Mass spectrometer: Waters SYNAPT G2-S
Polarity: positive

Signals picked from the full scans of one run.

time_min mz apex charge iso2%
0.41 599.141 1.1e4 - -
0.41 537.187 1.0e4 - -
0.41 254.124 1.0e4 - -
0.41 264.086 9.9e3 - -
0.41 304.868 9.6e3 - -
0.41 252.108 9.3e3 - -
0.41 136.025 9.3e3 - -
0.41 346.161 9.2e3 - -
0.41 863.292 9.2e3 - -
0.41 552.175 9.1e3 - -
0.41 320.051 8.8e3 - -
0.41 136.039 8.4e3 - -
0.41 389.155 7.9e3 - -
0.43 281.135 2.2e5 - -
0.43 156.066 1.2e5 1 -
0.43 414.185 1.2e5 - -
0.43 282.144 3.7e4 - -
0.43 175.080 3.4e4 - -
0.43 110.060 3.2e4 - -
0.43 180.066 2.3e4 - -
0.43 640.258 1.9e4 - -
0.43 286.091 1.9e4 - -
0.43 304.581 1.5e4 - -
0.43 489.170 1.3e4 - -
0.43 441.149 1.3e4 - -
0.43 304.797 1.3e4 - -
0.43 304.487 1.2e4 - -
0.43 376.145 1.1e4 - -
0.43 230.043 1.1e4 - -
0.43 447.159 1.1e4 - -
0.43 434.109 9.9e3 - -
0.43 553.158 9.3e3 - -
0.43 304.539 9.2e3 - -
0.45 204.087 2.3e4 - -
0.45 587.230 1.8e4 - -
0.45 323.095 1.5e4 - -
0.45 282.093 1.3e4 - -
0.45 362.082 1.1e4 - -
0.45 733.222 9.3e3 - -
0.45 455.157 9.2e3 - -
0.47 643.189 1.8e4 - -
0.47 187.061 1.2e4 - -
0.47 304.561 1.1e4 - -
0.47 102.055 6.7e3 - -
0.48 437.196 4.3e4 1 -
0.48 305.082 2.2e4 - -
0.48 285.127 1.1e4 - -
0.48 342.140 8.7e3 - -
0.48 152.081 7.2e3 - -
0.52 527.118 5.8e4 1 21
0.52 433.117 4.2e4 - -
0.52 617.150 2.9e4 1 35
0.52 265.092 2.6e4 - -
0.52 437.085 1.7e4 - -
0.52 436.078 1.7e4 - -
0.52 304.361 8.7e3 - -
0.52 367.114 7.0e3 - -
0.54 511.145 9.8e4 1 -
0.54 421.114 3.8e4 1 -
0.54 601.178 2.5e4 - -
0.54 392.094 2.4e4 - -
0.54 336.038 1.4e4 - -
0.54 343.082 6.9e3 - -
0.54 331.082 6.9e3 - -
0.54 525.124 5.5e3 - -
0.55 304.128 3.6e4 - -
0.55 152.002 1.4e4 - -
0.55 170.013 8.9e3 - -
0.55 498.114 8.8e3 - -
0.55 290.055 8.6e3 - -
0.55 185.985 8.3e3 - -
0.55 246.007 6.5e3 - -
0.55 306.078 6.1e3 - -
0.55 457.151 5.7e3 - -
0.57 304.658 8.8e3 - -
0.57 200.024 5.7e3 - -
0.57 140.002 4.5e3 - -
0.59 167.975 1.4e4 - -
0.59 230.034 9.8e3 - -
0.59 586.221 7.5e3 - -
0.59 487.033 5.5e3 - -
0.59 304.456 4.9e3 - -
0.59 564.058 4.6e3 - -
0.59 395.052 3.6e3 - -
0.62 383.062 4.9e3 - -
0.62 724.171 3.7e3 - -
0.64 366.071 6.0e4 1 -
0.64 646.258 5.2e3 - -
0.64 632.242 4.2e3 - -
0.67 172.059 3.6e4 - -
0.67 265.001 1.4e4 - -
0.67 116.986 4.5e3 - -
0.69 659.287 2.6e4 1 -
0.69 410.098 8.9e3 - -
0.69 170.997 4.6e3 - -
0.69 170.034 3.6e3 - -
0.69 767.347 3.0e3 - -
0.69 1029.488 2.8e3 - -
0.71 418.036 3.3e3 - -
0.72 637.306 3.8e4 1 -
